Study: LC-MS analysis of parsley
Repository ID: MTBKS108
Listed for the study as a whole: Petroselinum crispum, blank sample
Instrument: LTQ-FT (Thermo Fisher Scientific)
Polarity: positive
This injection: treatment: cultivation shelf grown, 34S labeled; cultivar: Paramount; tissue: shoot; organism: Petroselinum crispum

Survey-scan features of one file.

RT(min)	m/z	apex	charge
11.59	667.7218	5.0e4	-
11.59	751.6843	3.3e4	-
11.59	189.1601	2.9e4	-
11.59	669.7205	2.4e4	-
11.59	835.6472	2.0e4	-
11.59	753.6829	1.9e4	-
11.59	837.6452	1.7e4	-
11.63	601.7706	1.2e5	-
11.63	517.8088	9.1e4	-
11.63	583.7600	7.4e4	-
11.63	433.8469	7.0e4	-
11.63	499.7984	6.3e4	-
11.63	349.8852	5.2e4	-
11.63	415.8366	4.6e4	-
11.63	603.7688	3.9e4	-
11.63	685.7329	3.6e4	-
11.63	331.8747	3.1e4	-
11.63	519.8074	2.9e4	-
11.63	585.7582	2.7e4	-
11.63	769.6944	2.7e4	-
11.63	501.7965	1.9e4	-
11.63	687.7312	1.8e4	-
11.63	544.8199	1.7e4	-
11.63	771.6931	1.7e4	-
11.63	265.9236	1.6e4	-
11.63	435.8450	1.5e4	-
11.66	219.0270	2.4e4	-
11.66	293.9186	2.0e4	-
11.70	390.9120	1.0e5	-
11.70	558.8357	6.3e4	-
11.70	642.7972	6.3e4	-
11.70	474.8738	5.8e4	-
11.70	306.9503	4.0e4	-
11.73	407.0139	1.1e5	-
11.73	393.9825	4.9e4	-
11.73	465.0421	2.4e4	-
11.73	431.9386	2.1e4	-
11.73	574.9378	2.0e4	-
11.73	356.0264	1.7e4	-
11.77	705.1859	6.6e4	1
